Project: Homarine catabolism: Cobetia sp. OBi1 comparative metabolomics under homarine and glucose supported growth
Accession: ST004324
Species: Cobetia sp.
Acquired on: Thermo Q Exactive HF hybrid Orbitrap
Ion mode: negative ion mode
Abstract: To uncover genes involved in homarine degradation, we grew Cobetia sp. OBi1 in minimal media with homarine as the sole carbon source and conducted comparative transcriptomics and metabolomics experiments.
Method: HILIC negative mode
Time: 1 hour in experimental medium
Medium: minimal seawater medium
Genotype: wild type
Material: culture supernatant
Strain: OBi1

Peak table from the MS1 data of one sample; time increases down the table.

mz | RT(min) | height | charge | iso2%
135.030 | 11.88 | 9.3e4 | - | -
193.073 | 11.88 | 9.2e4 | - | -
191.093 | 11.88 | 9.0e4 | - | -
196.063 | 11.88 | 8.8e4 | - | -
203.093 | 11.88 | 8.5e4 | - | -
138.030 | 11.88 | 8.3e4 | - | -
174.078 | 11.88 | 6.8e4 | - | -
84.019 | 11.88 | 6.6e4 | - | -
92.033 | 11.88 | 5.7e4 | - | -
228.932 | 11.92 | 7.4e4 | - | -
239.140 | 11.92 | 5.2e4 | - | -
358.882 | 11.97 | 9.2e4 | - | -
320.896 | 11.97 | 5.2e4 | - | -
141.001 | 12.00 | 1.9e5 | - | -
184.938 | 12.00 | 6.9e4 | - | -
347.004 | 12.02 | 6.9e4 | - | -
102.027 | 12.03 | 1.1e5 | - | -
192.998 | 12.05 | 1.7e5 | - | -
161.083 | 12.05 | 1.2e5 | - | -
129.019 | 12.05 | 8.1e4 | - | -
142.040 | 12.05 | 6.4e4 | - | -
99.008 | 12.05 | 5.3e4 | - | -
120.037 | 12.07 | 1.4e5 | - | -
167.997 | 12.07 | 7.5e4 | - | -
284.082 | 12.07 | 5.5e4 | - | -
170.009 | 12.08 | 1.9e5 | - | -
145.014 | 12.08 | 9.0e4 | - | -
110.024 | 12.08 | 5.4e4 | - | -
150.030 | 12.10 | 7.4e4 | - | -
160.062 | 12.10 | 6.9e4 | - | -
232.991 | 12.10 | 6.9e4 | - | -
129.030 | 12.10 | 5.2e4 | - | -
138.019 | 12.11 | 2.9e5 | - | -
94.029 | 12.13 | 2.6e5 | - | -
96.969 | 12.13 | 5.5e4 | - | -
182.009 | 12.15 | 3.5e5 | - | -
140.965 | 12.15 | 8.3e4 | - | -
212.132 | 12.15 | 7.2e4 | - | -
200.997 | 12.15 | 6.1e4 | - | -
250.948 | 12.15 | 5.5e4 | - | -
123.019 | 12.16 | 8.2e4 | - | -
204.089 | 12.16 | 5.9e4 | - | -
227.564 | 12.18 | 8.9e4 | - | -
204.913 | 12.18 | 6.6e4 | - | -
90.009 | 12.21 | 2.3e5 | - | -
156.056 | 12.21 | 9.5e4 | - | -
120.019 | 12.21 | 7.2e4 | - | -
228.089 | 12.22 | 8.8e4 | - | -
200.094 | 12.22 | 8.6e4 | - | -
129.055 | 12.22 | 6.2e4 | - | -
196.063 | 12.24 | 7.9e4 | - | -
228.982 | 12.27 | 2.6e5 | - | -
135.035 | 12.27 | 5.9e4 | - | -
84.019 | 12.29 | 8.0e4 | - | -
155.988 | 12.29 | 7.4e4 | - | -
167.001 | 12.29 | 6.6e4 | - | -
166.957 | 12.29 | 6.4e4 | - | -
135.067 | 12.29 | 5.6e4 | - | -
93.017 | 12.30 | 6.9e4 | - | -
160.062 | 12.32 | 6.4e4 | - | -
92.033 | 12.32 | 6.0e4 | - | -
336.328 | 12.32 | 5.5e4 | - | -
159.030 | 12.32 | 5.2e4 | - | -
110.035 | 12.33 | 2.3e5 | - | -
111.055 | 12.33 | 2.1e5 | - | -
174.067 | 12.33 | 9.8e4 | - | -
183.067 | 12.33 | 8.3e4 | - | -
158.072 | 12.33 | 8.0e4 | - | -
178.062 | 12.33 | 7.3e4 | - | -
174.078 | 12.33 | 7.0e4 | - | -
177.040 | 12.33 | 6.3e4 | - | -
142.040 | 12.33 | 6.3e4 | - | -
61.017 | 12.33 | 6.2e4 | - | -
116.959 | 12.33 | 6.2e4 | - | -
158.047 | 12.33 | 6.2e4 | - | -
193.073 | 12.33 | 5.5e4 | - | -
140.046 | 12.35 | 7.0e4 | - | -
120.019 | 12.35 | 6.9e4 | - | -
110.024 | 12.35 | 5.2e4 | - | -
110.043 | 12.37 | 8.3e4 | - | -
112.039 | 12.37 | 5.7e4 | - | -
151.051 | 12.37 | 5.5e4 | - | -
397.114 | 12.38 | 1.1e5 | - | -
208.934 | 12.38 | 5.9e4 | - | -
415.112 | 12.38 | 5.2e4 | - | -
473.084 | 12.40 | 1.0e5 | - | -
351.143 | 12.40 | 9.2e4 | - | -
200.997 | 12.40 | 7.5e4 | - | -
191.019 | 12.40 | 7.1e4 | - | -
374.129 | 12.40 | 6.8e4 | - | -
109.941 | 12.40 | 6.6e4 | - | -
61.027 | 12.40 | 6.1e4 | - | -
74.993 | 12.41 | 1.8e5 | - | -
194.997 | 12.41 | 1.5e5 | - | -
61.036 | 12.41 | 7.3e4 | - | -
389.127 | 12.41 | 7.0e4 | - | -
248.080 | 12.41 | 6.6e4 | - | -
139.937 | 12.41 | 5.5e4 | - | -
481.097 | 12.43 | 7.0e4 | - | -
591.250 | 12.45 | 4.2e5 | 1 | -
181.014 | 12.45 | 2.2e5 | - | -
375.120 | 12.45 | 6.8e4 | - | -
415.143 | 12.45 | 6.7e4 | - | -
431.089 | 12.45 | 6.0e4 | - | -
226.995 | 12.45 | 5.6e4 | - | -
707.307 | 12.46 | 8.5e4 | - | -
105.045 | 12.48 | 4.1e5 | - | -
66.009 | 12.48 | 2.8e5 | - | -
65.997 | 12.48 | 2.5e5 | - | -
89.013 | 12.48 | 1.1e5 | - | -
245.013 | 12.48 | 1.0e5 | - | -
225.090 | 12.48 | 8.7e4 | - | -
135.031 | 12.48 | 8.2e4 | - | -
201.078 | 12.48 | 8.1e4 | - | -
158.047 | 12.48 | 7.5e4 | - | -
191.057 | 12.48 | 6.7e4 | - | -
459.115 | 12.48 | 5.8e4 | - | -
90.009 | 12.49 | 2.1e5 | - | -
84.019 | 12.49 | 8.4e4 | - | -
104.024 | 12.49 | 7.4e4 | - | -
139.051 | 12.49 | 6.0e4 | - | -
94.004 | 12.49 | 5.3e4 | - | -
245.103 | 12.51 | 6.4e4 | - | -
96.976 | 12.53 | 3.5e5 | - | -
138.030 | 12.53 | 7.6e4 | - | -
76.003 | 12.53 | 7.4e4 | - | -
121.029 | 12.56 | 2.9e5 | - | -
122.035 | 12.57 | 2.0e5 | - | -
196.063 | 12.57 | 6.4e4 | - | -
76.987 | 12.57 | 5.2e4 | - | -
243.100 | 12.57 | 5.2e4 | - | -
414.847 | 12.62 | 6.6e4 | - | -
200.058 | 12.62 | 5.2e4 | - | -
210.060 | 12.63 | 3.3e5 | - | -
258.922 | 12.63 | 2.1e5 | - | -
148.113 | 12.63 | 7.2e4 | - | -
107.037 | 12.63 | 6.4e4 | - | -
214.081 | 12.65 | 3.2e5 | - | -
112.998 | 12.65 | 1.4e5 | - | -
392.865 | 12.65 | 7.5e4 | - | -
473.284 | 12.65 | 7.3e4 | - | -
283.630 | 12.65 | 6.0e4 | - | -
234.933 | 12.65 | 5.7e4 | - | -
96.976 | 12.67 | 3.2e5 | - | -
115.003 | 12.67 | 1.6e5 | - | -
204.914 | 12.67 | 6.9e4 | - | -
163.024 | 12.67 | 6.0e4 | - | -
257.925 | 12.67 | 5.9e4 | - | -
299.067 | 12.67 | 5.6e4 | - | -
92.050 | 12.68 | 2.1e5 | - | -
489.035 | 12.68 | 8.3e4 | - | -
176.083 | 12.70 | 5.3e4 | - | -
183.067 | 12.71 | 1.1e5 | - | -
228.089 | 12.71 | 7.6e4 | - | -
135.067 | 12.71 | 6.1e4 | - | -
61.027 | 12.71 | 6.0e4 | - | -
336.328 | 12.71 | 5.9e4 | - | -
66.009 | 12.73 | 3.7e5 | - | -
122.035 | 12.73 | 3.1e5 | - | -
161.046 | 12.73 | 1.6e5 | - | -
146.035 | 12.73 | 1.3e5 | - | -
76.003 | 12.73 | 9.9e4 | - | -
127.050 | 12.73 | 8.3e4 | - | -
120.019 | 12.73 | 7.8e4 | - | -
150.030 | 12.73 | 7.4e4 | - | -
135.031 | 12.73 | 7.2e4 | - | -
204.089 | 12.73 | 5.8e4 | - | -
138.978 | 12.74 | 8.7e4 | - | -
158.016 | 12.74 | 5.6e4 | - | -
157.011 | 12.76 | 1.1e5 | - | -
146.055 | 12.76 | 5.6e4 | - | -
123.901 | 12.76 | 5.2e4 | - | -
122.035 | 12.78 | 2.4e5 | - | -
61.036 | 12.78 | 7.5e4 | - | -
71.013 | 12.78 | 7.2e4 | - | -
215.002 | 12.79 | 1.2e5 | - | -
182.997 | 12.79 | 8.2e4 | - | -
276.932 | 12.79 | 8.1e4 | - | -
227.564 | 12.79 | 7.8e4 | - | -
128.035 | 12.79 | 7.6e4 | - | -
214.080 | 12.81 | 3.1e5 | - | -
202.982 | 12.81 | 6.6e4 | - | -
146.009 | 12.81 | 6.3e4 | - | -
152.986 | 12.82 | 3.2e5 | - | -
170.004 | 12.82 | 7.8e4 | - | -
166.957 | 12.82 | 6.5e4 | - | -
79.956 | 12.82 | 5.7e4 | - | -
99.989 | 12.84 | 3.0e5 | - | -
374.953 | 12.84 | 9.1e4 | - | -
214.081 | 12.85 | 3.6e5 | - | -
141.001 | 12.85 | 2.1e5 | - | -
155.988 | 12.85 | 1.6e5 | - | -
222.969 | 12.85 | 8.7e4 | - | -
257.925 | 12.85 | 5.6e4 | - | -
177.041 | 12.85 | 5.3e4 | - | -
107.024 | 12.87 | 2.9e5 | - | -
122.035 | 12.87 | 2.8e5 | - | -
149.046 | 12.87 | 1.7e5 | - | -
108.039 | 12.87 | 1.0e5 | - | -
181.014 | 12.87 | 9.2e4 | - | -
139.051 | 12.87 | 7.3e4 | - | -
76.987 | 12.87 | 7.2e4 | - | -
193.073 | 12.87 | 6.8e4 | - | -
135.035 | 12.87 | 6.3e4 | - | -
90.009 | 12.89 | 1.8e5 | - | -
201.990 | 12.89 | 1.0e5 | - | -
72.992 | 12.89 | 7.7e4 | - | -
188.058 | 12.89 | 6.8e4 | - | -
159.031 | 12.89 | 5.3e4 | - | -
118.040 | 12.90 | 3.6e5 | - | -
202.073 | 12.90 | 1.1e5 | - | -
196.063 | 12.90 | 8.1e4 | - | -
174.067 | 12.90 | 7.0e4 | - | -
84.044 | 12.90 | 5.7e4 | - | -
151.062 | 12.92 | 7.9e4 | - | -
117.045 | 12.92 | 5.3e4 | - | -
99.008 | 12.95 | 7.5e4 | - | -
158.016 | 12.95 | 5.7e4 | - | -
473.284 | 12.98 | 5.3e4 | - | -
228.932 | 13.00 | 8.2e4 | - | -
180.958 | 13.00 | 7.5e4 | - | -
184.938 | 13.00 | 7.3e4 | - | -
95.979 | 13.01 | 4.3e5 | - | -
406.904 | 13.01 | 1.7e5 | - | -
298.914 | 13.01 | 1.4e5 | - | -
320.897 | 13.01 | 1.1e5 | - | -
299.067 | 13.01 | 1.0e5 | - | -
222.915 | 13.01 | 9.8e4 | - | -
280.904 | 13.01 | 5.4e4 | - | -
123.019 | 13.03 | 6.4e4 | - | -
414.847 | 13.03 | 5.7e4 | - | -
179.057 | 13.03 | 5.6e4 | - | -
101.035 | 13.04 | 6.7e4 | - | -
336.328 | 13.04 | 5.3e4 | - | -
162.960 | 13.06 | 1.2e5 | - | -
96.969 | 13.06 | 7.0e4 | - | -
314.887 | 13.07 | 8.2e4 | - | -
135.067 | 13.07 | 6.9e4 | - | -
197.958 | 13.07 | 5.2e4 | - | -
82.960 | 13.09 | 5.4e4 | - | -
66.009 | 13.11 | 3.8e5 | - | -
122.035 | 13.11 | 3.7e5 | - | -
124.051 | 13.11 | 3.1e5 | - | -
214.081 | 13.11 | 3.1e5 | - | -
108.019 | 13.11 | 2.5e5 | - | -
90.009 | 13.11 | 2.5e5 | - | -
69.008 | 13.11 | 1.5e5 | - | -
160.062 | 13.11 | 1.2e5 | - | -
104.024 | 13.11 | 9.7e4 | - | -
142.040 | 13.11 | 8.4e4 | - | -
230.105 | 13.11 | 6.2e4 | - | -
137.046 | 13.11 | 5.4e4 | - | -
131.036 | 13.12 | 4.1e5 | - | -
147.067 | 13.12 | 2.2e5 | - | -
187.062 | 13.12 | 1.4e5 | - | -
133.040 | 13.12 | 1.1e5 | - | -
184.063 | 13.12 | 1.0e5 | - | -
392.865 | 13.12 | 8.2e4 | - | -
203.094 | 13.12 | 7.1e4 | - | -
158.047 | 13.12 | 6.6e4 | - | -
180.981 | 13.16 | 2.1e5 | - | -
117.928 | 13.19 | 5.3e4 | - | -
169.052 | 13.20 | 6.4e4 | - | -
61.036 | 13.20 | 5.3e4 | - | -
199.062 | 13.20 | 5.2e4 | - | -
61.017 | 13.23 | 6.9e4 | - | -
61.001 | 13.25 | 2.3e5 | - | -
156.056 | 13.25 | 5.6e4 | - | -
227.564 | 13.27 | 8.6e4 | - | -
89.023 | 13.27 | 6.5e4 | - | -
100.490 | 13.28 | 2.8e5 | - | -
452.930 | 13.30 | 2.9e5 | 1 | -
182.009 | 13.30 | 1.8e5 | - | -
107.986 | 13.30 | 1.5e5 | - | -
425.966 | 13.30 | 1.3e5 | - | -
473.284 | 13.30 | 8.3e4 | - | -
446.946 | 13.30 | 6.6e4 | - | -
171.983 | 13.31 | 3.3e5 | - | -
181.328 | 13.31 | 2.0e5 | - | -
262.962 | 13.31 | 1.9e5 | - | -
216.981 | 13.31 | 1.6e5 | - | -
218.961 | 13.31 | 1.1e5 | - | -
156.996 | 13.31 | 1.0e5 | - | -
721.082 | 13.31 | 8.6e4 | - | -
402.981 | 13.33 | 1.1e5 | - | -
256.944 | 13.33 | 8.8e4 | - | -
240.966 | 13.33 | 6.2e4 | - | -
158.016 | 13.33 | 5.2e4 | - | -
220.976 | 13.35 | 3.2e5 | - | -
93.034 | 13.35 | 2.5e5 | - | -
100.986 | 13.35 | 2.1e5 | - | -
79.956 | 13.35 | 1.9e5 | - | -
454.928 | 13.35 | 8.4e4 | - | -
296.937 | 13.35 | 7.2e4 | - | -
116.034 | 13.35 | 7.2e4 | - | -
426.959 | 13.35 | 6.4e4 | - | -
376.949 | 13.35 | 6.0e4 | - | -
172.007 | 13.35 | 5.5e4 | - | -
100.490 | 13.36 | 3.2e5 | - | -
461.035 | 13.36 | 3.0e5 | 1 | -
162.067 | 13.36 | 2.4e5 | - | -
95.013 | 13.36 | 1.3e5 | - | -
285.965 | 13.36 | 1.3e5 | - | -
158.975 | 13.36 | 1.3e5 | - | -
119.061 | 13.36 | 1.1e5 | - | -
78.966 | 13.36 | 7.8e4 | - | -
90.009 | 13.38 | 2.0e5 | - | -
227.567 | 13.38 | 8.1e4 | - | -
272.497 | 13.39 | 5.3e4 | - | -
168.981 | 13.42 | 1.5e5 | - | -
174.078 | 13.42 | 8.7e4 | - | -
162.078 | 13.42 | 8.4e4 | - | -
61.017 | 13.42 | 7.7e4 | - | -
203.094 | 13.42 | 5.9e4 | - | -
85.040 | 13.42 | 5.4e4 | - | -
220.937 | 13.44 | 5.3e4 | - | -
241.085 | 13.44 | 5.3e4 | - | -
171.067 | 13.46 | 3.9e5 | - | -
157.051 | 13.46 | 3.7e5 | - | -
111.055 | 13.46 | 2.7e5 | - | -
177.078 | 13.46 | 2.3e5 | - | -
97.040 | 13.46 | 2.2e5 | - | -
108.056 | 13.46 | 1.1e5 | - | -
185.083 | 13.46 | 1.1e5 | - | -
166.062 | 13.46 | 1.1e5 | - | -
135.056 | 13.46 | 1.1e5 | - | -
164.083 | 13.46 | 1.0e5 | - | -
228.089 | 13.46 | 9.8e4 | - | -
147.030 | 13.46 | 9.7e4 | - | -
158.047 | 13.46 | 9.7e4 | - | -
193.073 | 13.46 | 8.4e4 | - | -
200.058 | 13.46 | 7.3e4 | - | -
156.056 | 13.46 | 7.2e4 | - | -
176.083 | 13.46 | 7.0e4 | - | -
243.100 | 13.46 | 6.8e4 | - | -
249.971 | 13.46 | 6.7e4 | - | -
139.937 | 13.46 | 5.9e4 | - | -
180.078 | 13.46 | 5.5e4 | - | -
199.074 | 13.46 | 5.4e4 | - | -
82.029 | 13.47 | 4.4e5 | - | -
66.009 | 13.47 | 3.8e5 | - | -
123.056 | 13.47 | 3.5e5 | - | -
159.067 | 13.47 | 3.1e5 | - | -
133.051 | 13.47 | 3.0e5 | - | -
175.062 | 13.47 | 2.7e5 | - | -
124.051 | 13.47 | 2.7e5 | - | -
186.078 | 13.47 | 2.6e5 | - | -
99.019 | 13.47 | 1.6e5 | - | -
173.047 | 13.47 | 1.4e5 | - | -
204.999 | 13.47 | 1.3e5 | - | -
198.954 | 13.47 | 1.3e5 | - | -
69.008 | 13.47 | 1.2e5 | - | -
146.035 | 13.47 | 1.1e5 | - | -
140.046 | 13.47 | 1.1e5 | - | -
84.019 | 13.47 | 1.0e5 | - | -
205.495 | 13.47 | 8.6e4 | - | -
149.009 | 13.47 | 6.4e4 | - | -
159.030 | 13.47 | 6.4e4 | - | -
110.024 | 13.47 | 6.0e4 | - | -
125.035 | 13.49 | 1.6e5 | - | -
160.062 | 13.49 | 8.9e4 | - | -
129.030 | 13.49 | 8.0e4 | - | -
191.094 | 13.49 | 7.4e4 | - | -
276.932 | 13.49 | 6.4e4 | - | -
283.630 | 13.49 | 6.1e4 | - | -
74.993 | 13.50 | 1.9e5 | - | -
336.900 | 13.50 | 1.1e5 | - | -
188.939 | 13.50 | 7.1e4 | - | -
228.932 | 13.50 | 5.9e4 | - | -
82.040 | 13.52 | 4.6e5 | - | -
122.035 | 13.52 | 3.6e5 | - | -
150.067 | 13.52 | 3.6e5 | - | -
110.035 | 13.52 | 3.0e5 | - | -
95.024 | 13.52 | 2.7e5 | - | -
65.997 | 13.52 | 2.6e5 | - | -
98.024 | 13.52 | 2.3e5 | - | -
108.019 | 13.52 | 2.0e5 | - | -
138.067 | 13.52 | 1.9e5 | - | -
189.078 | 13.52 | 1.8e5 | - | -
320.897 | 13.52 | 9.0e4 | - | -
138.030 | 13.52 | 8.2e4 | - | -
127.050 | 13.52 | 8.2e4 | - | -
133.059 | 13.52 | 7.5e4 | - | -
92.033 | 13.52 | 7.2e4 | - | -
135.067 | 13.52 | 6.6e4 | - | -
84.027 | 13.52 | 5.5e4 | - | -
93.008 | 13.53 | 1.9e5 | - | -
121.040 | 13.53 | 1.8e5 | - | -
190.073 | 13.53 | 1.6e5 | - | -
111.019 | 13.53 | 1.5e5 | - | -
134.072 | 13.53 | 1.3e5 | - | -
164.046 | 13.53 | 1.1e5 | - | -
123.019 | 13.53 | 9.2e4 | - | -
161.083 | 13.53 | 8.7e4 | - | -
150.030 | 13.53 | 8.6e4 | - | -
191.057 | 13.53 | 7.9e4 | - | -
107.037 | 13.53 | 7.5e4 | - | -
104.024 | 13.53 | 7.4e4 | - | -
184.938 | 13.53 | 7.1e4 | - | -
142.040 | 13.53 | 7.1e4 | - | -
